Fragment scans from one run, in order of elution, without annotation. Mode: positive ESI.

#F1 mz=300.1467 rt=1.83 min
[123.0597, 9]
[125.1546, 4]
[168.1204, 9]
[179.0069, 5]
[193.1093, 5]
[215.0070, 11]
[239.2448, 7]
[242.1751, 17]
[246.2101, 9]
[258.2782, 6]
[259.0444, 13]
[268.3242, 100]
[282.2146, 37]
[283.2278, 89]

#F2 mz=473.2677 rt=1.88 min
[221.1248, 39]
[339.3595, 44]
[371.2450, 43]
[388.0063, 28]
[391.0897, 28]
[404.9398, 40]
[407.1672, 42]
[415.0765, 82]
[428.8606, 41]
[432.0928, 31]
[452.7768, 36]
[455.3166, 100]
[456.3027, 28]
[465.0572, 46]

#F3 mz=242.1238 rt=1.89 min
[124.1178, 9]
[184.1753, 16]
[185.1289, 8]
[192.0560, 26]
[196.1640, 9]
[200.0097, 11]
[225.2233, 100]

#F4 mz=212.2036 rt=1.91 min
[98.1323, 18]
[100.0986, 16]
[126.1318, 11]
[127.1574, 7]
[136.1705, 64]
[153.1198, 21]
[178.1506, 61]
[179.1741, 100]
[180.1825, 67]
[195.1731, 29]

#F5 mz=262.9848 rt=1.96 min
[97.0749, 10]
[105.0307, 100]
[128.9362, 26]
[145.0744, 16]
[157.1910, 25]
[183.1458, 22]
[219.0721, 10]
[246.2071, 7]

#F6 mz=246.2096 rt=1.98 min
[118.0365, 19]
[172.0022, 100]
[173.1791, 13]
[187.0951, 24]

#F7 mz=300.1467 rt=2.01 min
[125.0241, 15]
[139.0182, 11]
[149.0426, 14]
[182.0387, 13]
[232.1920, 14]
[240.2466, 22]
[245.1019, 13]
[254.2973, 23]
[258.9693, 20]
[268.2188, 49]
[281.2883, 25]
[282.2855, 86]
[283.2502, 100]
[286.0259, 17]

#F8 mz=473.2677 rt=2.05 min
[199.1021, 36]
[203.0736, 22]
[237.0512, 35]
[272.1710, 35]
[384.8397, 25]
[389.2008, 51]
[391.0595, 50]
[397.2423, 22]
[412.9077, 38]
[414.3260, 37]
[415.1178, 41]
[454.7832, 25]
[455.4425, 100]
[456.4118, 30]

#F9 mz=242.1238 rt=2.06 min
[83.0460, 16]
[142.1313, 7]
[200.1417, 13]
[201.0196, 7]
[206.2069, 5]
[207.1230, 22]
[224.0160, 100]
[225.2195, 52]

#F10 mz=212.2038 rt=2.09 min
[72.9689, 9]
[112.1268, 4]
[136.1670, 100]
[138.1721, 10]
[141.1559, 21]
[152.1067, 6]
[153.1761, 26]
[168.1824, 4]
[180.1117, 23]
[184.1732, 13]
[194.1765, 20]
[195.2464, 21]

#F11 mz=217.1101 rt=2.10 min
[111.0979, 18]
[125.0586, 16]
[129.0786, 6]
[130.1184, 9]
[142.9900, 6]
[155.0973, 92]
[158.9544, 7]
[173.2147, 100]
[199.1887, 73]

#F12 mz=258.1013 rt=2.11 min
[99.8677, 2]
[136.9940, 2]
[138.8547, 2]
[142.8972, 2]
[172.8354, 2]
[189.0770, 3]
[195.8435, 2]
[213.1447, 2]
[226.2383, 2]
[258.0975, 100]

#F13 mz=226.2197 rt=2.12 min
[141.1118, 5]
[150.1856, 60]
[164.1745, 10]
[165.8805, 36]
[167.2077, 100]
[169.1187, 8]
[184.1162, 3]
[194.0951, 8]
[197.0061, 5]
[208.2156, 88]
[209.2180, 79]

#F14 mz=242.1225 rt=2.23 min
[104.0755, 5]
[182.1693, 8]
[196.1670, 4]
[197.2170, 4]
[207.1714, 20]
[224.2416, 71]
[225.2509, 100]

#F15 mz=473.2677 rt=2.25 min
[133.0476, 22]
[175.1895, 21]
[327.1134, 25]
[353.3035, 27]
[357.1383, 45]
[408.8922, 29]
[415.2275, 100]
[428.8133, 63]
[437.3820, 23]
[443.8419, 30]
[445.2384, 22]
[447.0076, 24]
[455.3176, 78]
[456.3645, 36]

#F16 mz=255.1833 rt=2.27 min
[109.1505, 5]
[122.0867, 18]
[124.1067, 6]
[141.1770, 18]
[149.1639, 15]
[167.0421, 17]
[196.8242, 15]
[205.1529, 10]
[209.0839, 18]
[211.1111, 5]
[213.1179, 8]
[214.1991, 11]
[219.2619, 54]
[237.1673, 100]

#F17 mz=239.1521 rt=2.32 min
[125.0586, 4]
[133.0866, 100]
[151.0972, 5]
[174.9943, 4]
[177.1131, 11]
[195.1245, 8]
[203.7652, 4]

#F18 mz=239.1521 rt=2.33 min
[89.1079, 28]
[102.1065, 9]
[133.0890, 100]
[151.1044, 9]
[177.1590, 23]
[195.1402, 11]
[221.1785, 13]

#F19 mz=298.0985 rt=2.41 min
[136.0330, 100]
[162.9971, 9]
[263.2713, 13]
[280.2918, 11]
[281.2578, 12]

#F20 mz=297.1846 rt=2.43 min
[136.0251, 15]
[145.1511, 4]
[151.0688, 5]
[163.1126, 6]
[177.1905, 4]
[197.0392, 7]
[199.1609, 3]
[209.0983, 4]
[251.1482, 10]
[255.0856, 9]
[261.0478, 15]
[266.2946, 4]
[279.1683, 100]
[280.1721, 4]

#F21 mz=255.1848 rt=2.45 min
[121.1099, 15]
[123.1620, 13]
[155.1476, 62]
[172.9932, 5]
[181.1719, 5]
[185.1056, 25]
[195.1184, 100]
[197.0719, 5]
[211.9229, 11]
[220.2180, 12]
[221.1844, 13]
[225.1143, 7]
[228.2664, 11]
[237.2084, 76]

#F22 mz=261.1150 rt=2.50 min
[72.0740, 4]
[129.0351, 54]
[155.0813, 12]
[193.1855, 5]
[200.1725, 18]
[201.2037, 5]
[242.1537, 11]
[243.0923, 100]

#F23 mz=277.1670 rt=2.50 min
[123.0913, 14]
[165.1209, 27]
[167.2134, 8]
[171.0443, 8]
[176.0428, 10]
[179.1304, 26]
[215.1915, 28]
[219.1972, 14]
[221.1781, 18]
[231.2765, 33]
[233.9561, 17]
[235.0872, 13]
[245.2325, 100]
[259.3176, 47]

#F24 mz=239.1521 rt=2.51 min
[89.0533, 31]
[132.9767, 100]
[151.0907, 6]
[177.1461, 30]
[195.0531, 9]
[221.2168, 9]

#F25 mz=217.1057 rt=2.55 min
[97.0974, 4]
[129.0690, 28]
[131.0043, 17]
[133.0740, 5]
[135.0667, 6]
[155.0528, 100]
[156.1969, 9]
[157.1875, 10]
[173.1796, 65]
[189.2349, 13]
[199.1953, 70]

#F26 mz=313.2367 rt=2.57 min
[91.0415, 17]
[109.1092, 29]
[169.2085, 21]
[171.1683, 16]
[180.8844, 18]
[201.1751, 100]
[205.1489, 24]
[252.2479, 48]
[255.1556, 67]
[257.2502, 25]
[268.3007, 49]
[281.2824, 31]
[295.2095, 49]
[296.2571, 20]

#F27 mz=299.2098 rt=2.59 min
[155.1261, 11]
[198.1742, 100]
[199.2081, 3]
[210.2000, 4]
[226.2856, 3]
[253.3176, 6]
[256.1893, 11]
[267.2230, 6]
[281.3506, 7]

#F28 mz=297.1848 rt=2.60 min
[124.9995, 6]
[132.9295, 11]
[136.0880, 10]
[163.1584, 4]
[179.0878, 7]
[181.1536, 8]
[186.2177, 7]
[209.0554, 17]
[221.1389, 15]
[237.0688, 8]
[239.1908, 5]
[261.2995, 15]
[279.2956, 100]
[280.1655, 20]

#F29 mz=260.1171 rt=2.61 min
[129.0491, 42]
[140.1097, 18]
[142.1367, 26]
[155.1665, 40]
[171.1771, 76]
[181.0040, 15]
[183.1672, 26]
[196.0877, 23]
[198.1756, 60]
[200.9851, 9]
[228.1461, 25]
[242.2275, 100]
[243.1880, 79]
[251.2503, 64]

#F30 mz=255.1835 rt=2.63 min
[105.0701, 3]
[137.1350, 4]
[172.9577, 41]
[178.0250, 3]
[186.9712, 100]

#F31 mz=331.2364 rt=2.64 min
[116.0624, 3]
[185.1154, 100]
[187.1248, 9]
[199.1362, 19]
[256.2527, 11]
[270.2703, 3]
[299.2245, 4]
[313.2765, 3]

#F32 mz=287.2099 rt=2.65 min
[113.0655, 6]
[145.1476, 4]
[155.1285, 21]
[172.1749, 5]
[187.0950, 3]
[198.1194, 4]
[213.2080, 6]
[226.0171, 18]
[229.2422, 3]
[241.2141, 9]
[243.2346, 6]
[255.1700, 100]
[257.2079, 4]
[269.2509, 9]

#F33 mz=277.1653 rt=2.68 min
[124.1467, 28]
[163.1883, 24]
[178.2162, 66]
[187.1187, 13]
[203.1541, 100]
[207.1748, 48]
[217.2060, 17]
[219.2657, 18]
[227.2653, 33]
[241.2144, 21]
[242.2798, 40]
[245.0605, 52]
[258.2526, 17]
[259.2982, 52]

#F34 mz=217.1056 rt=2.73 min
[112.0387, 6]
[113.0627, 5]
[125.1498, 4]
[129.1204, 7]
[155.1044, 92]
[156.1789, 17]
[173.1450, 100]
[176.1281, 3]
[185.0445, 7]
[199.0773, 42]

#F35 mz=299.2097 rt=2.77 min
[155.0866, 15]
[198.1308, 100]
[199.2005, 4]
[210.1782, 6]
[217.1441, 5]
[239.2961, 3]
[256.2884, 14]
[263.2647, 5]
[267.2413, 8]
[268.3220, 7]
[281.3501, 9]
[282.3356, 5]

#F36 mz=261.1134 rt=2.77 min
[91.0534, 8]
[155.0744, 12]
[179.0417, 6]
[189.1826, 4]
[229.1670, 10]
[233.1531, 10]
[234.1351, 12]
[243.1305, 100]

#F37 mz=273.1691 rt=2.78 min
[122.0331, 33]
[123.8887, 14]
[129.0024, 17]
[157.1704, 16]
[163.2029, 30]
[173.1074, 22]
[196.1694, 18]
[212.8068, 87]
[227.0885, 14]
[228.2438, 36]
[231.0541, 43]
[241.2114, 100]
[255.2713, 90]
[256.2128, 18]

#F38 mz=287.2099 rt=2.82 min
[127.0687, 5]
[143.0063, 6]
[155.1929, 31]
[171.1923, 17]
[177.1535, 26]
[188.0418, 5]
[197.0757, 6]
[213.1353, 13]
[226.2625, 42]
[241.2330, 4]
[243.2555, 8]
[255.1793, 100]
[257.1685, 8]
[269.2982, 32]

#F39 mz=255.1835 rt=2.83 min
[81.0362, 5]
[82.9922, 7]
[104.9602, 9]
[112.9951, 3]
[124.1648, 13]
[132.9564, 9]
[155.2007, 8]
[169.2152, 11]
[172.9365, 48]
[187.0448, 100]
[199.1595, 11]
[212.1443, 10]
[228.1675, 36]
[237.2479, 70]

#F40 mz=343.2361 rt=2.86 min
[116.0713, 15]
[130.0874, 3]
[197.1306, 4]
[199.1451, 24]
[201.1609, 80]
[282.2443, 100]
[343.2359, 41]

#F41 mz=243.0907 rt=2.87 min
[152.9507, 1]
[153.8209, 1]
[155.8357, 1]
[183.1119, 1]
[216.0785, 1]
[243.0889, 100]

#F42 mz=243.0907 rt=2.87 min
[86.8860, 5]
[89.1009, 11]
[110.0906, 100]
[125.0688, 5]
[141.1467, 23]
[154.9998, 16]
[156.1669, 6]
[187.2362, 38]
[199.1263, 13]
[201.1833, 9]
[207.0950, 19]
[211.1017, 10]
[215.2113, 33]
[225.1134, 51]

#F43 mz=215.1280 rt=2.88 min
[95.0743, 23]
[123.1576, 22]
[125.0208, 100]
[146.9306, 25]
[169.1947, 38]
[173.1133, 5]
[180.2229, 80]
[183.1434, 19]
[197.1594, 19]
[198.1894, 15]

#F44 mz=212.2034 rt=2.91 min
[72.1024, 40]
[94.9875, 16]
[126.1574, 64]
[130.0998, 7]
[136.0315, 100]
[141.1025, 20]
[152.1250, 89]
[152.9842, 9]
[154.1149, 30]
[170.1358, 50]
[178.1434, 75]
[179.2131, 37]
[180.0427, 6]
[185.1038, 7]

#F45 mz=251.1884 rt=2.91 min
[90.8651, 18]
[117.0915, 38]
[122.1473, 11]
[128.9543, 100]
[160.8846, 14]

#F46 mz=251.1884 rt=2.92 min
[117.0184, 100]
[123.0387, 6]
[125.0775, 7]
[128.9705, 24]
[133.1265, 7]
[145.0460, 11]
[149.1717, 8]
[155.1370, 7]
[167.2110, 14]
[175.1537, 39]
[177.1802, 8]
[178.1916, 6]
[193.1736, 12]
[233.1582, 59]

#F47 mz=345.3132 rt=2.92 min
[104.9930, 15]
[116.0712, 5]
[201.1631, 6]
[202.1649, 9]
[203.1674, 10]
[262.9832, 7]
[284.2606, 100]
[345.3138, 21]

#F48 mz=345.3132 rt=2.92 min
[201.2020, 8]
[202.1812, 12]
[203.1177, 13]
[262.9540, 5]
[284.2644, 100]

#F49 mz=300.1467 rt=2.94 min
[111.0664, 7]
[163.0918, 7]
[194.2434, 12]
[198.2540, 13]
[214.1419, 3]
[217.1783, 7]
[240.1950, 10]
[265.1834, 3]
[268.3210, 58]
[269.2248, 18]
[282.3232, 66]
[283.2387, 100]

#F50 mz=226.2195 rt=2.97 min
[86.1192, 18]
[100.1372, 25]
[112.1292, 13]
[123.1541, 5]
[136.1794, 44]
[150.0232, 31]
[152.1618, 11]
[154.1382, 10]
[155.9362, 16]
[166.1909, 56]
[168.0835, 9]
[182.1778, 6]
[193.2280, 48]
[208.2582, 100]

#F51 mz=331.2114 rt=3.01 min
[107.1331, 9]
[153.1437, 14]
[176.9928, 12]
[185.1393, 86]
[187.1804, 33]
[209.1481, 12]
[249.0332, 12]
[252.1404, 9]
[253.1146, 88]
[270.2861, 58]
[272.8393, 10]
[275.0267, 9]
[313.1926, 100]
[314.2050, 25]

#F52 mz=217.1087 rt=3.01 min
[104.1075, 11]
[132.1161, 3]
[155.1574, 37]
[157.8817, 25]
[159.0280, 5]
[173.1220, 55]
[199.1034, 100]

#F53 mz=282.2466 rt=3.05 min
[114.1075, 5]
[195.2027, 19]
[205.1705, 23]
[206.2304, 7]
[211.2063, 3]
[212.1268, 52]
[225.0903, 14]
[240.2039, 5]
[241.0278, 6]
[250.1838, 19]
[264.2281, 100]
[265.2809, 62]

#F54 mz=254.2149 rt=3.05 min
[109.1017, 3]
[112.1132, 5]
[150.1117, 3]
[154.9700, 3]
[155.1118, 3]
[188.0116, 3]
[194.1194, 3]
[248.3044, 3]
[254.2133, 100]

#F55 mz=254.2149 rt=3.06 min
[139.1397, 10]
[150.0859, 18]
[155.1312, 6]
[168.2067, 17]
[175.9682, 3]
[177.1573, 11]
[184.0612, 6]
[208.1587, 4]
[209.2021, 16]
[226.1086, 4]
[236.2233, 100]
[237.2611, 20]

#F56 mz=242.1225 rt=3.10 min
[69.9690, 6]
[109.0549, 10]
[142.1595, 9]
[156.1009, 14]
[206.2141, 12]
[212.2643, 13]
[214.2588, 16]
[225.2208, 100]

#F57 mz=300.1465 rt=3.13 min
[92.1288, 1]
[97.0649, 1]
[111.0037, 1]
[118.9761, 1]
[120.1447, 1]
[120.9514, 1]
[178.0990, 1]
[229.0493, 1]
[248.2453, 1]
[254.2128, 7]
[255.2174, 3]
[268.2669, 2]
[294.8775, 1]
[300.1463, 100]

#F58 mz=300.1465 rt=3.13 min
[102.1091, 8]
[125.0232, 13]
[170.0229, 16]
[225.2240, 19]
[227.2665, 17]
[238.2673, 11]
[254.2328, 100]
[255.2098, 18]
[263.2709, 11]
[267.0635, 10]
[268.2440, 24]
[281.1129, 15]
[282.2768, 89]
[283.2007, 90]

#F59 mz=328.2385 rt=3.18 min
[75.0814, 11]
[117.1076, 63]
[169.1637, 23]
[218.1835, 28]
[239.2261, 13]
[251.0038, 25]
[252.0893, 28]
[266.3362, 12]
[270.1420, 100]
[282.2924, 11]
[286.2549, 66]
[297.2510, 38]
[310.3119, 77]
[311.2086, 64]

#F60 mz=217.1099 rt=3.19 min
[83.0442, 7]
[143.1891, 6]
[155.0119, 92]
[173.0676, 100]
[174.8645, 7]
[185.1982, 19]
[199.1146, 67]

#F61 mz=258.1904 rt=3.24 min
[123.1212, 5]
[150.1778, 8]
[156.1981, 100]
[169.0176, 4]
[184.1923, 5]
[200.2292, 10]
[222.0913, 7]
[230.8562, 27]

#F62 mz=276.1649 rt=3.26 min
[107.0759, 7]
[118.1121, 33]
[164.2024, 13]
[164.9655, 16]
[171.1422, 100]
[191.1281, 3]
[229.1353, 13]
[258.2816, 20]
[258.9305, 63]

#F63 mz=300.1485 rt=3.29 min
[90.9923, 1]
[104.8584, 1]
[106.0703, 1]
[173.9878, 1]
[228.9071, 1]
[254.2117, 2]
[293.0694, 1]
[300.1464, 100]

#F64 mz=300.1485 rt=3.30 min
[85.0708, 9]
[97.1158, 8]
[109.0633, 4]
[115.1523, 6]
[152.8492, 8]
[184.0879, 4]
[195.2189, 4]
[198.1764, 5]
[240.1190, 22]
[243.9846, 12]
[256.2621, 7]
[268.3010, 79]
[282.3182, 99]
[283.2880, 100]

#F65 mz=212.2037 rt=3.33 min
[58.0844, 15]
[71.0249, 18]
[112.1356, 53]
[136.0862, 59]
[137.8569, 31]
[140.0307, 29]
[141.1714, 10]
[156.1843, 6]
[179.2270, 76]
[194.2480, 53]
[195.2322, 100]

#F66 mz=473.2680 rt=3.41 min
[255.0571, 6]
[339.1716, 3]
[355.0302, 4]
[357.2684, 4]
[372.3784, 5]
[391.0420, 3]
[413.3618, 4]
[415.1927, 11]
[440.9316, 4]
[455.4034, 19]
[456.3953, 100]
[463.7854, 3]

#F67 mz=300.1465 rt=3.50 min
[98.1157, 32]
[211.2361, 10]
[212.1782, 10]
[240.2996, 21]
[254.2706, 100]
[258.1736, 8]
[265.3088, 6]
[271.3159, 7]
[273.1815, 11]
[281.2703, 8]
[283.2813, 93]

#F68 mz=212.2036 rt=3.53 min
[72.0900, 50]
[84.0060, 13]
[126.1040, 29]
[136.0966, 39]
[137.1404, 6]
[140.0547, 38]
[142.1734, 20]
[151.1094, 12]
[153.1750, 16]
[166.1293, 29]
[169.1759, 8]
[180.2128, 47]
[194.2300, 100]
[195.1230, 68]

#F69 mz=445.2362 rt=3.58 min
[163.0789, 4]
[240.9790, 11]
[303.2323, 4]
[325.2211, 7]
[343.3357, 4]
[362.8616, 32]
[364.2984, 5]
[367.3740, 5]
[386.4265, 5]
[404.4531, 6]
[410.1842, 7]
[428.9942, 100]
[436.4553, 7]

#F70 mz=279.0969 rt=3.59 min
[89.0798, 19]
[132.9798, 20]
[149.0470, 14]
[167.0744, 4]
[173.1219, 19]
[177.0322, 18]
[195.1237, 100]
[205.1356, 26]
[217.2233, 6]
[221.0514, 17]
[243.2305, 6]
[261.1812, 18]

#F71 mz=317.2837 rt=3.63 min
[119.1191, 15]
[128.9548, 11]
[158.0327, 6]
[195.0530, 5]
[201.1282, 4]
[238.2182, 11]
[244.1730, 5]
[256.2293, 100]
[271.2060, 6]
[299.2726, 9]
[314.9865, 5]
[317.2849, 12]

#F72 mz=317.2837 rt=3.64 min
[102.1159, 7]
[119.1390, 47]
[256.1901, 39]
[299.2187, 100]

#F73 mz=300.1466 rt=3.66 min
[125.1124, 7]
[137.0558, 4]
[147.1241, 15]
[155.0813, 15]
[186.1867, 6]
[200.0320, 5]
[213.0017, 4]
[238.2184, 5]
[240.2118, 24]
[254.1731, 5]
[256.2801, 22]
[281.3373, 22]
[282.2371, 100]
[283.1361, 70]

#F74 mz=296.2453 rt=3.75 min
[182.1671, 4]
[222.2738, 4]
[237.2494, 4]
[250.2796, 4]
[266.2522, 6]
[277.7395, 14]
[278.3419, 27]
[279.3064, 100]

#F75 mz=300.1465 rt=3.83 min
[93.0915, 1]
[160.8060, 1]
[197.9012, 1]
[268.2663, 2]
[300.1463, 100]

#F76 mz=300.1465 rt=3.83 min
[99.0763, 16]
[151.1114, 10]
[183.1690, 18]
[197.1692, 9]
[238.2088, 12]
[254.2676, 20]
[255.2768, 5]
[258.2417, 9]
[264.2495, 9]
[268.3063, 32]
[269.1891, 7]
[273.1958, 6]
[282.2813, 100]
[283.2971, 52]

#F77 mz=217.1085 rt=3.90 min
[119.0895, 3]
[125.1418, 8]
[128.1352, 12]
[147.1350, 6]
[155.1401, 99]
[157.9630, 17]
[173.0407, 76]
[175.1982, 9]
[199.1489, 100]

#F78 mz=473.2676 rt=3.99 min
[235.2899, 55]
[240.9323, 41]
[296.7020, 33]
[357.2704, 47]
[373.0298, 49]
[385.1247, 31]
[387.9976, 32]
[391.1427, 100]
[415.3054, 86]
[428.6515, 43]
[447.0989, 34]
[454.8511, 43]
[455.4984, 79]
[456.3703, 67]

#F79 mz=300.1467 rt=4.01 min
[115.9990, 1]
[118.0945, 1]
[178.1393, 1]
[188.8305, 1]
[268.2641, 2]
[282.2776, 1]
[300.1463, 100]

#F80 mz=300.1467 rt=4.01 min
[107.9338, 5]
[109.1078, 5]
[158.0789, 4]
[170.0917, 4]
[197.2422, 7]
[199.1933, 4]
[243.2375, 5]
[254.3081, 5]
[269.3007, 45]
[272.1106, 5]
[273.2905, 6]
[281.2603, 21]
[282.2848, 100]
[283.2818, 77]

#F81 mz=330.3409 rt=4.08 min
[161.1657, 5]
[182.9944, 10]
[242.1571, 9]
[248.0502, 15]
[248.9776, 6]
[253.1102, 45]
[269.2967, 100]
[272.2394, 8]
[284.3394, 5]
[285.3473, 17]
[295.2850, 11]
[298.3613, 5]
[312.3281, 35]
[313.2319, 10]

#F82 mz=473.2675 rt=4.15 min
[222.0027, 24]
[234.9592, 36]
[246.1867, 27]
[309.1342, 60]
[329.2943, 44]
[333.8280, 28]
[357.2060, 36]
[385.2644, 21]
[390.9216, 81]
[397.2785, 23]
[399.1667, 88]
[415.2700, 60]
[455.3080, 100]
[456.3685, 52]

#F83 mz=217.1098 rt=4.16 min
[127.8356, 10]
[135.1743, 5]
[137.1674, 4]
[155.0269, 59]
[158.0177, 7]
[173.0636, 100]
[199.1099, 24]

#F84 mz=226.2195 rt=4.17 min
[98.0776, 5]
[98.9416, 28]
[138.0732, 4]
[142.0134, 5]
[150.1385, 38]
[167.2157, 100]
[169.1922, 36]
[192.1656, 37]
[193.1966, 40]
[194.1543, 5]
[208.2379, 57]

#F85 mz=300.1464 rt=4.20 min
[98.9261, 1]
[100.0255, 1]
[104.8541, 1]
[118.9040, 1]
[140.0147, 1]
[158.9871, 1]
[179.0057, 1]
[239.2217, 1]
[253.0397, 1]
[261.1028, 1]
[268.2637, 3]
[282.7402, 1]
[300.1463, 100]

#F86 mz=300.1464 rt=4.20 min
[123.0992, 11]
[188.2145, 12]
[226.2404, 34]
[227.2524, 9]
[232.9623, 5]
[241.1661, 7]
[242.1310, 13]
[254.2332, 19]
[256.2907, 16]
[268.2744, 79]
[283.3515, 100]

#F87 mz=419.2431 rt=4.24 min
[85.1104, 28]
[127.0921, 61]
[149.0977, 10]
[265.3344, 16]
[275.0582, 47]
[293.2020, 28]
[355.8833, 22]
[358.3380, 12]
[361.2167, 24]
[375.4614, 13]
[378.4293, 15]
[401.4234, 100]
[402.1781, 18]
[411.0207, 35]

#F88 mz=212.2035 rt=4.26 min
[86.1221, 68]
[122.0715, 13]
[126.1611, 14]
[136.1007, 96]
[138.1277, 5]
[140.1327, 43]
[150.1225, 64]
[153.1346, 43]
[155.1015, 56]
[171.1525, 23]
[179.2106, 100]
[194.1323, 63]
[195.1812, 74]

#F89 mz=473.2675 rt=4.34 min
[244.9591, 22]
[250.0329, 28]
[264.2567, 17]
[337.3009, 24]
[355.0355, 35]
[356.9587, 40]
[388.8920, 28]
[391.0053, 64]
[413.2633, 72]
[415.2570, 93]
[429.3076, 19]
[455.3203, 100]
[456.2519, 83]
[459.3111, 19]

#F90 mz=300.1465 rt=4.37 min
[128.0994, 1]
[246.7390, 1]
[262.8507, 1]
[268.2647, 2]
[275.7008, 1]
[300.1463, 100]

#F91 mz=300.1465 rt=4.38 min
[90.0799, 14]
[109.1322, 12]
[213.2717, 5]
[216.1963, 10]
[229.2829, 16]
[240.0515, 15]
[255.1694, 8]
[264.2737, 19]
[265.0021, 3]
[268.3124, 55]
[281.2000, 6]
[282.2195, 100]
[283.2896, 78]

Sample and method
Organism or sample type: Homo sapiens
MS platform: LTQ Orbitrap Velos
Study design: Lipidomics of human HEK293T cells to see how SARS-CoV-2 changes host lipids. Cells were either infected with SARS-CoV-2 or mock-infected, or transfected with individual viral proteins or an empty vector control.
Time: 48 h
Material: cells
Strain: HEK293T
Treatment: empty vector control (PLVX)
Project: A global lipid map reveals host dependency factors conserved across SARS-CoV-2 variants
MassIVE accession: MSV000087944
